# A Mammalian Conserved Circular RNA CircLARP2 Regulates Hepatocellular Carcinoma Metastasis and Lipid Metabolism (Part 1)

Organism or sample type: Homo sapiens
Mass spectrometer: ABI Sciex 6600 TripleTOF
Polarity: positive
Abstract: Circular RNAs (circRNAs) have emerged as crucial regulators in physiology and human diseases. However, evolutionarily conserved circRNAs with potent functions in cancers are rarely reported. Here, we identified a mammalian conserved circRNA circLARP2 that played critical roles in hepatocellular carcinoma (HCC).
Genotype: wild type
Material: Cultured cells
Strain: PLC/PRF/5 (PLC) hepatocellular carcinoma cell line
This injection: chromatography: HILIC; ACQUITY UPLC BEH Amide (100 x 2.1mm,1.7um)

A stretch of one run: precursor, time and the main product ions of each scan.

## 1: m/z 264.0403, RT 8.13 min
186.9605 [18.0]
184.0686 [100.0]
166.0600 [18.0]
144.0610 [18.0]
124.9954 [27.1]
104.1043 [9.0]
97.0257 [9.0]
86.1039 [18.0]
86.0908 [36.1]
86.0543 [9.0]
81.0341 [9.0]
71.0751 [9.0]
70.0599 [9.0]
60.0775 [9.0]

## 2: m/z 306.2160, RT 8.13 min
306.2175 [100.0]

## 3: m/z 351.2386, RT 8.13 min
306.1733 [50.0]
150.0608 [50.0]
115.0373 [50.0]
111.0350 [50.0]
103.0332 [50.0]
97.0284 [50.0]
85.0276 [100.0]
84.0766 [100.0]
58.0644 [50.0]

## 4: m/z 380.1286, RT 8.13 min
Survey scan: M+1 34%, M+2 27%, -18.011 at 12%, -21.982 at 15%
380.1310 [100.0]
369.2537 [79.8]
369.2240 [31.9]
293.0973 [63.9]
259.1092 [47.9]
184.0686 [31.9]
151.9845 [47.9]
142.0776 [31.9]
129.1007 [16.0]
99.0501 [16.0]
88.0419 [16.0]
86.0921 [16.0]
84.0817 [16.0]
84.0482 [31.9]

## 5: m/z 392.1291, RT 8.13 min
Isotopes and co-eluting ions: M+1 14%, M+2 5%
259.1047 [13.6]
259.0866 [13.6]
245.0723 [69.8]
241.0828 [16.0]
227.0753 [25.1]
227.0626 [28.8]
200.0516 [11.0]
199.0670 [11.0]
181.0573 [13.7]
134.0441 [91.1]
130.0509 [39.9]
102.0556 [100.0]
88.0366 [8.2]
84.0470 [74.1]

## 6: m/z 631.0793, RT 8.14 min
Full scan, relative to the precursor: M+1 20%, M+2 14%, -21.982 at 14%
147.1146 [100.0]
130.0813 [8.7]

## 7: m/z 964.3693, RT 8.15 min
964.3683 [100.0]
802.3445 [6.5]
731.2668 [3.2]
613.1725 [3.2]
528.1905 [6.5]
437.2004 [9.7]
427.1020 [3.2]
419.1674 [3.2]
409.1101 [3.2]
401.1905 [6.5]
401.1510 [3.2]
366.1280 [3.2]
234.1170 [3.2]
204.0846 [6.5]

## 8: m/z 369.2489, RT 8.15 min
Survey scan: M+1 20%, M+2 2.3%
369.2481 [100.0]
324.1984 [3.3]
296.1822 [1.4]
258.1803 [1.9]
241.1547 [25.4]
226.1508 [1.5]
184.0780 [1.7]
144.0980 [1.7]
128.1047 [2.8]
116.1038 [2.3]
84.0791 [19.1]
58.0633 [4.3]

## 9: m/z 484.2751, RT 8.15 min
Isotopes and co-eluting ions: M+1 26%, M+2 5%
484.2751 [100.0]
369.2400 [1.8]
351.2332 [6.2]
84.0830 [2.7]

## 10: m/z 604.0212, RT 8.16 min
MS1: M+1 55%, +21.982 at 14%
508.0306 [29.4]
507.9926 [59.1]
506.0308 [11.8]
490.0160 [17.7]
489.9942 [17.7]
484.2720 [29.4]
484.2473 [11.8]
428.0432 [23.5]
410.0086 [29.4]
330.0720 [11.8]
330.0516 [11.8]
232.0787 [29.4]
136.0641 [100.0]
97.0256 [11.8]

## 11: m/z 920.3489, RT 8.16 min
902.3668 [27.5]
758.2631 [50.7]
546.2203 [18.3]
546.2006 [18.3]
528.1999 [100.0]
528.1515 [18.3]
393.1585 [45.9]
366.1278 [27.5]
357.1704 [18.3]
357.1465 [36.7]
298.1249 [27.5]
298.0982 [36.7]
204.0925 [27.5]
184.0704 [18.3]

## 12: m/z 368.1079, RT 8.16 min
185.0746 [100.0]
184.0761 [97.9]
125.0016 [8.3]
105.1089 [39.2]
104.1071 [30.3]
87.0977 [5.6]
86.0934 [11.1]

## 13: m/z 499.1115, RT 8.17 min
481.1075 [25.0]
370.0640 [37.5]
352.0421 [25.0]
265.0259 [25.0]
249.0613 [37.5]
249.0457 [25.0]
241.0238 [100.0]
231.0416 [37.5]
195.0233 [25.0]
151.9810 [62.5]
104.1028 [12.5]
84.0431 [12.5]
73.0816 [12.5]
70.0610 [12.5]

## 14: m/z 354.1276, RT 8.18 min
274.1857 [11.2]
238.9167 [11.2]
185.0784 [100.0]
184.0762 [56.0]
136.0215 [11.2]
135.0253 [5.6]
134.0197 [5.6]
130.0445 [5.6]
124.9922 [5.6]
90.0188 [5.6]
87.0964 [5.6]
86.0895 [5.6]
70.0658 [5.6]
60.0764 [5.6]

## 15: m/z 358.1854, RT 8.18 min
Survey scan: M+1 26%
184.0723 [100.0]
175.1204 [8.8]
86.0960 [7.5]

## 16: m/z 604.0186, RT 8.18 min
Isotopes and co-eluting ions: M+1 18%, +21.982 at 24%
524.0711 [33.0]
508.0276 [33.0]
508.0022 [55.0]
490.0161 [22.0]
489.9788 [22.0]
428.0259 [22.0]
410.0144 [33.0]
292.1117 [11.0]
292.0877 [11.0]
235.1264 [11.0]
232.0766 [33.0]
232.0681 [11.0]
184.0723 [22.0]
136.0592 [100.0]

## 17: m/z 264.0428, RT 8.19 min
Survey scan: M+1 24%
186.9663 [24.2]
184.0762 [100.0]
166.0672 [7.8]
124.9985 [10.5]
86.0934 [33.9]

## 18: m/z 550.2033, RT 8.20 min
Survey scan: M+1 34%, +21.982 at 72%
367.1312 [100.0]
184.0683 [55.5]
124.9937 [5.3]
104.1071 [56.4]

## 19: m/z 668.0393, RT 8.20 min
184.0741 [100.0]

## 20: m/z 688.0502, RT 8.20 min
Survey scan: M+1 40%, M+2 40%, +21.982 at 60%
284.0500 [100.0]
266.0447 [16.6]
266.0286 [12.4]
248.0398 [20.7]
248.0265 [20.7]
206.0262 [8.3]
184.0702 [12.4]
168.0650 [16.6]
150.0555 [12.4]
126.0564 [20.7]
126.0485 [12.4]
109.0273 [4.1]
86.0947 [4.1]
84.0391 [4.1]

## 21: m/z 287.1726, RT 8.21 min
104.1071 [100.0]

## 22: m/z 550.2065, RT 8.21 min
367.1446 [100.0]
184.0702 [54.7]
104.1071 [64.9]

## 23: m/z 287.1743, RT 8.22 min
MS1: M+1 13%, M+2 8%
104.1071 [100.0]

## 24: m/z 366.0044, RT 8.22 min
306.9381 [33.3]
288.9378 [33.3]
268.0816 [33.3]
170.0840 [33.3]
168.0613 [33.3]
154.0581 [33.3]
152.0571 [33.3]
138.0562 [100.0]
138.0480 [100.0]
126.0532 [33.3]
104.1071 [66.7]
102.0512 [33.3]
97.0241 [33.3]
69.0274 [33.3]

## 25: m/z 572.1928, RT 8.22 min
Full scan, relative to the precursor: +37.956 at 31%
572.1974 [16.1]
389.1285 [100.0]
287.1801 [6.5]
287.1682 [9.7]
206.0584 [40.8]
184.0779 [75.8]
104.1099 [48.6]

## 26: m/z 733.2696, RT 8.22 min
550.2108 [54.9]
367.1393 [100.0]
287.1729 [12.0]
287.1586 [15.0]
104.1085 [9.0]

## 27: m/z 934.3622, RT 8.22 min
916.3413 [29.4]
772.3036 [58.7]
610.2732 [14.7]
528.1802 [100.0]
528.1414 [14.7]
407.1820 [44.1]
407.1621 [58.7]
367.1554 [14.7]
367.1419 [29.4]
366.1491 [44.1]
366.1222 [14.7]
204.0824 [44.1]
168.0613 [29.4]
138.0529 [29.4]

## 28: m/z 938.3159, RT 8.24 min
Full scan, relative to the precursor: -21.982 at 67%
938.3069 [100.0]
755.2443 [74.6]
572.1846 [39.6]
550.2114 [17.8]
369.1348 [3.6]
368.1365 [3.6]
367.1369 [14.2]
287.1804 [3.6]
287.1732 [7.1]
204.0846 [3.6]
185.0765 [3.6]
184.0857 [3.6]
184.0723 [10.7]
72.0808 [7.1]

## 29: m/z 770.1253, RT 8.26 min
770.1351 [12.2]
733.2787 [12.2]
672.1353 [12.2]
405.0786 [6.1]
389.1291 [12.2]
368.1530 [6.1]
367.1345 [100.0]
204.0867 [6.1]
186.0740 [6.1]
185.0690 [6.1]
184.0877 [6.1]
184.0667 [18.3]
104.1130 [12.2]
104.1044 [18.3]

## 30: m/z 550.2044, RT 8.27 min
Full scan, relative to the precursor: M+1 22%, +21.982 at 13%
367.1399 [100.0]
184.0782 [26.7]
104.1087 [39.6]

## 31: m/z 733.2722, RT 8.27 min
733.2787 [11.1]
550.2151 [55.6]
367.1372 [100.0]
287.1710 [17.2]
104.1058 [5.2]

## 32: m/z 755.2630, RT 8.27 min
755.2679 [17.3]
696.1910 [4.3]
586.2195 [4.3]
572.2488 [4.3]
572.1917 [100.0]
570.4048 [4.3]
389.1125 [17.3]
367.1560 [8.6]
367.1372 [8.6]
287.1758 [4.3]
184.0725 [4.3]
104.1044 [8.6]

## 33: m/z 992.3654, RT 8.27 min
830.3159 [100.0]
528.2068 [100.0]
528.1843 [100.0]
528.1713 [66.7]
465.1956 [66.7]
465.1744 [33.3]
429.1637 [33.3]
367.1533 [33.3]
367.1372 [100.0]
366.1147 [33.3]
184.0686 [33.3]

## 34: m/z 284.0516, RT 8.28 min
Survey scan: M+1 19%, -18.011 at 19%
184.0646 [10.0]
168.0668 [10.0]
150.0589 [6.7]
150.0486 [10.0]
140.9959 [6.7]
138.0612 [6.7]
126.0517 [100.0]
109.0346 [18.1]
108.0567 [10.0]
108.0479 [16.7]
98.0581 [30.6]
84.0430 [10.0]
81.0353 [16.7]
53.0383 [6.7]

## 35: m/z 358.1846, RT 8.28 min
184.0722 [100.0]
175.1184 [10.7]
124.9984 [4.3]
86.0973 [7.5]

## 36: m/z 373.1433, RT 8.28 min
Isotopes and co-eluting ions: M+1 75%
266.9991 [33.3]
231.0351 [33.3]
190.1577 [33.3]
185.0898 [33.3]
185.0668 [33.3]
184.0703 [100.0]
137.0543 [33.3]
136.0641 [33.3]
130.0540 [33.3]
123.0610 [33.3]
123.0516 [66.7]
104.1071 [33.3]
84.0778 [33.3]
84.0392 [33.3]

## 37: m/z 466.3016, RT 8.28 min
466.3050 [100.0]
369.2480 [7.0]
351.2278 [9.3]
254.1342 [2.3]
240.1823 [4.7]
206.0565 [2.3]
200.9349 [2.3]
185.0726 [4.7]
184.0836 [4.7]
184.0703 [9.3]
128.1031 [2.3]
105.1117 [2.3]
104.1071 [2.3]
84.0791 [4.7]

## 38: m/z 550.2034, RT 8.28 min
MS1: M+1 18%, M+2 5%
367.1421 [100.0]
184.0722 [23.1]
104.1085 [40.2]

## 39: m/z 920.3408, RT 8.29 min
920.3488 [100.0]
902.3242 [8.3]
758.3170 [8.3]
758.2783 [12.5]
528.1771 [16.7]
393.1835 [12.5]
393.1584 [8.3]
368.1282 [4.2]
367.1555 [16.7]
367.1259 [12.5]
366.1465 [8.3]
204.0824 [4.2]
184.0741 [8.3]
104.1057 [8.3]

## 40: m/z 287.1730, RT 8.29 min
104.1057 [100.0]

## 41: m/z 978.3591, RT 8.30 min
816.3116 [31.1]
816.2634 [29.0]
782.2705 [17.5]
528.2288 [35.0]
528.1932 [100.0]
451.1964 [16.9]
451.1696 [51.9]
368.1363 [17.5]
367.1475 [50.3]
366.1546 [11.5]
366.1331 [17.5]
356.1061 [11.5]
204.0864 [17.5]
104.1114 [29.0]

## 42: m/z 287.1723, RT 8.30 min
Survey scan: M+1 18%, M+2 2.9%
104.1071 [100.0]

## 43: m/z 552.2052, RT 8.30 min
454.0992 [7.7]
369.2505 [21.2]
369.2343 [11.5]
369.1425 [100.0]
368.1470 [58.8]
367.1285 [50.0]
289.1719 [7.7]
287.1872 [7.7]
186.0756 [11.5]
185.0764 [11.5]
184.0703 [59.1]
106.1125 [7.7]
105.1074 [7.7]
104.1056 [76.1]

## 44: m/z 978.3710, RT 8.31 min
978.3731 [100.0]
960.4219 [5.4]
960.3305 [5.4]
816.3194 [8.0]
816.2993 [13.4]
816.2391 [10.7]
795.4525 [5.4]
795.4208 [5.4]
528.2125 [15.5]
528.1899 [28.7]
451.1873 [8.0]
451.1694 [8.0]
367.1285 [8.0]
366.1303 [5.4]

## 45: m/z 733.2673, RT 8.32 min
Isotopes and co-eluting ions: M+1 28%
733.2585 [5.4]
550.2043 [63.1]
367.1339 [100.0]
287.1753 [15.5]
104.1028 [8.0]

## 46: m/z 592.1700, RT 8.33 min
574.1693 [20.9]
569.7868 [7.4]
534.7957 [7.4]
533.0715 [100.0]
515.0671 [24.3]
474.0414 [9.5]
474.0108 [21.6]
423.1122 [7.4]
409.0957 [87.8]
350.0201 [12.2]
184.0704 [42.6]
86.0947 [16.2]
72.0808 [7.4]
70.0634 [7.4]

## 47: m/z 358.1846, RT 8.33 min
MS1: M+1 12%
184.0742 [100.0]
175.1184 [7.7]
86.0999 [5.0]

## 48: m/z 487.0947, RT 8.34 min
428.0025 [5.2]
389.1204 [60.6]
330.0464 [5.2]
220.0827 [5.2]
206.0525 [100.0]
184.0780 [5.2]
184.0704 [19.4]
146.9816 [6.8]
104.1028 [64.2]

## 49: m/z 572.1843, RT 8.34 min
572.1880 [7.2]
389.1234 [100.0]
287.1709 [5.1]
206.0547 [33.7]
184.0724 [16.2]
104.1101 [33.3]

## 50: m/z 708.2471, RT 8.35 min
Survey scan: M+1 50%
572.2250 [80.0]
572.1847 [60.0]
389.1401 [40.0]
384.1389 [40.0]
367.1343 [100.0]
366.1603 [40.0]
366.1334 [40.0]
222.1160 [40.0]
222.0950 [60.0]
204.0806 [100.0]
184.0800 [60.0]
184.0724 [40.0]
104.1101 [40.0]
85.0237 [20.0]

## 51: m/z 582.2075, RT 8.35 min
399.1441 [25.6]
298.1056 [26.8]
264.0889 [9.7]
250.0848 [44.7]
184.0743 [100.0]
136.0625 [5.8]

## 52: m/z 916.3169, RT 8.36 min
916.3170 [54.1]
733.2899 [100.0]
730.9743 [10.4]
550.2577 [10.4]
550.2050 [74.5]
550.1819 [47.8]
470.2616 [10.4]
368.1285 [5.2]
367.1532 [15.6]
367.1236 [33.0]
287.1876 [5.2]
287.1661 [5.2]
184.0686 [10.4]
104.1058 [10.4]

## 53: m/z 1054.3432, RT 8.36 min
1054.3585 [100.0]
1051.1077 [3.9]
1051.0712 [2.6]
1021.9144 [1.3]
367.1397 [2.6]
184.0876 [1.3]
184.0762 [2.6]

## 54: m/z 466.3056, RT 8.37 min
466.3079 [100.0]
369.2641 [3.4]
369.2451 [4.3]
368.1389 [4.3]
351.2803 [2.6]
351.2461 [6.1]
240.1627 [1.7]
206.0504 [1.7]
185.0878 [2.6]
185.0764 [3.4]
184.0760 [4.3]
105.1088 [1.7]
104.1042 [3.4]
84.0804 [5.5]

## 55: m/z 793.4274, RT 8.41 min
793.4257 [100.0]
572.2083 [4.2]
469.1165 [2.1]
469.0952 [4.2]
469.0679 [2.1]
389.1180 [2.1]
385.1697 [2.1]
367.1533 [10.6]
367.1371 [37.0]
184.0781 [2.1]
184.0705 [4.2]
104.1144 [2.1]
104.1043 [4.2]
104.0499 [2.1]

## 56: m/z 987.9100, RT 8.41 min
987.9092 [100.0]
985.2390 [1.5]
985.1948 [1.1]
985.0449 [1.1]
985.0140 [1.1]
984.9787 [0.8]
984.8596 [0.8]
984.8376 [1.5]
984.6259 [0.8]
983.6076 [1.1]
967.0891 [0.8]
367.1371 [1.5]
367.1209 [1.1]
184.0667 [0.8]

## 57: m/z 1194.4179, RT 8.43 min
1194.4014 [100.0]
1176.4036 [69.3]
1032.3496 [32.5]
1014.3686 [17.0]
870.3022 [32.5]
852.2845 [16.0]
708.2522 [28.3]
690.2528 [14.1]
546.2011 [15.1]
487.1589 [22.6]
384.1473 [20.8]
325.1103 [17.9]
222.0972 [19.8]
204.0867 [17.5]

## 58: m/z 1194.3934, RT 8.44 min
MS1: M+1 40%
1176.4047 [100.0]
1032.3641 [73.9]
1014.3829 [55.3]
1014.3516 [31.7]
870.3029 [78.3]
852.3099 [23.6]
708.2641 [42.9]
690.2571 [20.5]
546.1951 [26.7]
487.1841 [26.1]
384.1339 [35.4]
366.1420 [27.9]
325.1004 [30.4]
222.0974 [57.8]

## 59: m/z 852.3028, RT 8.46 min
852.3141 [95.8]
690.2904 [14.7]
690.2424 [14.7]
690.2092 [14.7]
528.2010 [19.6]
528.1816 [19.6]
367.1322 [14.7]
366.1393 [41.3]
325.0928 [9.8]
204.0869 [100.0]
184.0708 [9.8]
168.0691 [19.6]
163.0571 [14.7]
126.0536 [9.8]

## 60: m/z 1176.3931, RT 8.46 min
1014.3293 [100.0]
852.3223 [60.0]
852.2936 [100.0]
690.2424 [80.0]
649.2155 [40.0]
528.2333 [40.0]
528.1752 [100.0]
487.1625 [40.0]
367.1564 [60.0]
366.1555 [40.0]
366.1151 [80.0]
325.1055 [40.0]
204.0829 [100.0]
138.0583 [40.0]

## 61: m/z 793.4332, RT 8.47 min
793.4223 [100.0]
784.9350 [4.6]
759.7275 [1.7]
734.2954 [1.7]
550.2021 [1.7]
469.0773 [1.7]
367.1400 [9.5]
240.1436 [1.7]
206.0548 [1.7]
185.0729 [1.7]
184.0821 [2.7]
184.0687 [3.4]
104.1030 [3.4]
86.0935 [1.7]

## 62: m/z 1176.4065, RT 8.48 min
1176.3895 [100.0]
1014.4092 [5.6]
1014.3600 [5.6]
1014.3108 [3.7]
852.3013 [5.6]
852.2766 [5.6]
690.2789 [3.7]
690.2457 [3.7]
528.1813 [5.6]
367.1374 [5.6]
366.1391 [5.6]
325.1053 [5.6]
204.0928 [3.7]
184.0668 [3.7]

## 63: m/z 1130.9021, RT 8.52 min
1130.9073 [100.0]
1129.0934 [1.0]
1127.7953 [1.6]
1127.6678 [1.0]
1127.6443 [1.6]
1127.5829 [1.0]
1127.5027 [2.0]
1127.3848 [2.5]
1127.3470 [1.6]
1127.2196 [1.6]
367.1216 [1.6]
184.0728 [1.6]

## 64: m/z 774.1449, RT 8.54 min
774.1457 [100.0]
771.9773 [2.9]
769.6169 [1.4]
765.3969 [2.9]
757.3938 [2.9]
668.0143 [1.4]
667.6766 [5.7]
667.3425 [24.3]
667.2917 [1.4]
667.0630 [2.9]
667.0123 [9.8]
612.0324 [1.4]
530.2632 [1.4]
86.0975 [1.4]

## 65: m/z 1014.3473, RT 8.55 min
852.2931 [100.0]
774.3920 [75.0]
774.1457 [100.0]
528.1878 [50.0]
528.1716 [50.0]
366.1633 [50.0]
366.1472 [50.0]
366.1284 [50.0]
325.1129 [50.0]
325.1003 [50.0]
204.0848 [75.0]
184.0706 [50.0]
168.0690 [50.0]
163.0642 [50.0]

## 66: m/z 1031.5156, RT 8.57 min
1031.5199 [100.0]
1028.6245 [2.5]
1028.5748 [2.5]
801.7487 [1.4]
690.2534 [2.5]
528.2073 [1.4]
528.1686 [1.4]
367.1456 [2.5]
325.1283 [1.4]
222.1016 [2.5]
204.0849 [2.5]
199.1030 [1.4]
184.0726 [2.5]
104.1116 [2.5]

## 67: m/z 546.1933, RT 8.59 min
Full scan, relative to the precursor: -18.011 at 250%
384.1339 [8.4]
366.1286 [8.4]
222.1079 [16.0]
204.0889 [100.0]
186.0799 [24.4]
184.0746 [16.0]
168.0636 [16.0]
138.0632 [8.4]
138.0517 [16.0]
129.1057 [8.4]
126.0551 [32.1]
84.0793 [8.4]
84.0458 [16.0]
70.0576 [8.4]

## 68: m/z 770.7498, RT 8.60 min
347.0872 [33.3]
222.0950 [33.3]
204.0926 [42.4]
204.0846 [33.3]
184.0724 [21.2]
168.0706 [21.2]
163.0658 [100.0]
145.0527 [60.6]
138.0531 [21.2]
127.0366 [21.2]
86.0935 [21.2]
85.0302 [42.4]
70.0646 [33.3]
69.0322 [21.2]

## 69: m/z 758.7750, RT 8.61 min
690.2562 [100.0]
615.3563 [100.0]
615.0426 [100.0]
431.1541 [100.0]
413.1675 [100.0]
413.1390 [100.0]
360.1512 [100.0]
281.0458 [50.0]
235.1308 [50.0]
204.0826 [50.0]
169.0978 [50.0]
145.0443 [50.0]
86.1013 [100.0]
70.0705 [100.0]

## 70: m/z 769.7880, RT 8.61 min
769.7878 [40.0]
547.2128 [40.0]
367.1478 [60.0]
222.1097 [40.0]
222.0908 [40.0]
204.0826 [60.0]
164.0560 [40.0]
163.0640 [100.0]
145.0477 [60.0]
84.0779 [40.0]
84.0392 [20.0]
72.0761 [20.0]
70.0705 [20.0]
70.0622 [20.0]

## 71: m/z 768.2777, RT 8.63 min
708.2662 [18.9]
708.2363 [13.7]
690.2630 [7.4]
546.2136 [21.1]
384.1606 [10.0]
366.1331 [7.4]
325.1200 [9.5]
222.0927 [9.5]
204.0885 [13.7]
184.0760 [7.4]
163.0567 [100.0]
145.0459 [20.5]
86.0947 [5.8]
85.0275 [10.0]

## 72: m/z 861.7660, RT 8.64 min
861.7704 [100.0]
859.5813 [2.4]
859.3630 [2.4]
858.5599 [2.4]
373.1794 [2.4]
367.1343 [2.4]
260.1213 [2.4]
260.1077 [3.5]
184.0743 [2.4]
163.0622 [2.4]
104.1086 [2.4]
104.0527 [3.5]
104.0470 [3.5]
70.0634 [2.4]

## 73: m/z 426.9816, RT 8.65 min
409.1050 [10.2]
368.0347 [20.9]
350.0313 [21.0]
298.0502 [7.2]
244.0421 [100.0]
231.0506 [6.2]
177.0319 [8.0]
130.0543 [4.8]
104.1045 [4.5]
86.0962 [17.0]

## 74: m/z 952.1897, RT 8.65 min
952.1897 [100.0]
950.3130 [1.7]
949.6677 [7.0]
949.5984 [2.2]
949.5594 [5.4]
949.4252 [17.6]
949.3300 [9.2]

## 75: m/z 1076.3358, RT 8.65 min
1076.3433 [100.0]
1073.2428 [9.1]
954.3069 [4.6]
952.7448 [9.1]
952.6494 [18.2]
952.5496 [9.1]
952.5019 [13.7]
952.4325 [18.2]
952.3024 [13.7]
952.2720 [4.6]
952.1940 [9.1]
952.1550 [4.6]
952.0726 [4.6]
204.0849 [4.6]

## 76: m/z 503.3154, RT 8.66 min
503.3169 [100.0]
375.2269 [9.7]
375.1996 [9.7]
228.1718 [9.7]
169.0999 [9.7]
104.1102 [19.5]
100.0766 [9.7]
97.0299 [9.7]

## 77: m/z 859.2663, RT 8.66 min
859.2695 [100.0]
857.7502 [6.2]
857.5732 [8.3]
857.3675 [10.4]
857.2811 [6.2]
857.1659 [6.2]
856.7710 [6.2]
820.0677 [6.2]
819.9429 [8.3]
819.8142 [6.2]
678.3874 [6.2]
635.3550 [6.2]
260.1013 [10.4]
104.0500 [6.2]

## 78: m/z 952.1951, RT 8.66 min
952.2027 [100.0]
950.4170 [1.3]
949.6461 [2.6]
949.5638 [6.7]
949.5248 [2.9]
949.4338 [3.7]
949.4036 [1.6]
949.3343 [2.6]
949.1827 [1.3]
933.9231 [1.3]
903.0145 [2.1]
851.8874 [1.3]

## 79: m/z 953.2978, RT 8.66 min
950.8633 [71.8]
950.1094 [89.8]
950.0228 [71.8]
949.9882 [71.8]
914.1034 [53.9]
854.4897 [53.9]
789.9868 [53.9]
731.9216 [53.9]
260.0990 [100.0]
215.1352 [53.9]
187.1434 [53.9]
129.0977 [53.9]
86.0962 [53.9]
70.0647 [53.9]

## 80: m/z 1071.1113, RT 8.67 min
1069.4069 [8.7]
1068.3594 [8.7]
1068.2262 [11.6]
1068.2032 [8.7]
1068.1206 [45.1]
1067.9874 [33.9]
1067.8588 [100.0]
1067.7349 [11.6]
1066.0962 [8.7]
953.0658 [18.7]
952.9747 [11.6]
952.9530 [14.5]
952.8445 [14.5]

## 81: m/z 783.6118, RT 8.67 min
783.6174 [66.7]
781.8679 [66.7]
781.7854 [66.7]
781.7029 [66.7]
781.6047 [66.7]
260.1173 [33.3]
260.0969 [66.7]
229.1132 [33.3]
215.1394 [33.3]
104.0572 [100.0]
101.0645 [33.3]
86.0897 [66.7]
72.0834 [33.3]
72.0738 [33.3]

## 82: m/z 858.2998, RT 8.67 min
817.8362 [80.0]
817.8080 [40.0]
817.6915 [80.0]
727.4238 [40.0]
726.3971 [40.0]
679.7243 [40.0]
572.2866 [40.0]
260.0901 [40.0]
209.0919 [40.0]
129.1042 [40.0]
86.0936 [100.0]
84.0445 [60.0]
72.0822 [40.0]
70.0636 [60.0]

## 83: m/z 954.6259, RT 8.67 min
954.6329 [100.0]
952.2118 [3.9]
952.1251 [3.9]
952.0513 [3.9]
951.9993 [3.9]
951.9603 [3.9]
951.8693 [5.8]
951.7912 [3.9]
857.8823 [3.9]

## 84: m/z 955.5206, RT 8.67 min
955.5319 [100.0]
953.8690 [4.9]
952.6801 [3.3]
952.6454 [3.3]
952.5370 [3.3]
952.3549 [3.3]
952.3202 [4.9]
952.2161 [4.9]
952.1121 [3.3]
952.0773 [3.3]
951.8172 [3.3]
790.4730 [3.3]
373.1910 [3.3]
260.1060 [8.2]

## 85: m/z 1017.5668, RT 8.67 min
1017.5724 [100.0]
1014.4012 [5.3]
955.4189 [5.3]
955.2843 [10.6]
955.2061 [10.6]
955.1801 [10.6]
955.0802 [10.6]

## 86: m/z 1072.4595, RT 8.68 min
1072.4608 [100.0]
1069.1086 [3.6]
1068.8239 [3.6]
1068.7274 [4.8]
1017.5679 [2.4]
955.2843 [3.6]
955.1887 [3.6]
955.0802 [2.4]
903.5386 [2.4]
894.4925 [2.4]
260.0855 [2.4]
187.1492 [2.4]
129.0994 [3.6]
84.0806 [3.6]

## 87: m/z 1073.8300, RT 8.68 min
1073.8235 [100.0]
1072.2031 [5.0]
1072.0790 [15.1]
1071.9501 [4.0]
1070.9750 [4.0]
1070.8646 [3.0]
1070.8232 [5.0]
1070.7681 [4.0]
1070.7220 [7.5]
1070.6117 [4.0]
1070.5657 [3.0]
1070.4553 [3.0]
1070.2255 [2.0]
955.1844 [2.0]

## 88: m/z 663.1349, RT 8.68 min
373.1992 [66.7]
373.1829 [100.0]
260.1105 [100.0]
169.1420 [66.7]
129.1106 [66.7]
129.1058 [66.7]
104.0543 [66.7]
102.0558 [66.7]
86.0936 [100.0]
84.0755 [33.3]
84.0458 [33.3]
72.0893 [33.3]
72.0798 [66.7]
70.0706 [66.7]

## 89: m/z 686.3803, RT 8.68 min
565.2723 [33.3]
503.3423 [100.0]
503.2982 [100.0]
431.0615 [33.3]
263.1540 [33.3]
184.0822 [33.3]

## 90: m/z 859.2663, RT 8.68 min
859.2740 [100.0]
856.8948 [10.3]
856.7919 [13.7]
820.2009 [10.3]
820.0721 [10.3]
819.9352 [10.3]
619.3272 [6.8]
602.3411 [6.8]
373.1964 [6.8]
260.1037 [13.7]
184.0689 [6.8]
104.0558 [6.8]
84.0458 [6.8]
72.0810 [10.3]

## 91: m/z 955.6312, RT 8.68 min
955.6361 [100.0]
953.6432 [6.3]
953.4219 [4.2]
953.3309 [4.2]
953.2701 [4.2]
952.2638 [4.2]
952.1901 [4.2]
859.7725 [6.3]
859.6695 [6.3]
859.4676 [6.3]
859.3770 [4.2]
852.0847 [4.2]
789.9634 [4.2]
129.1026 [4.2]
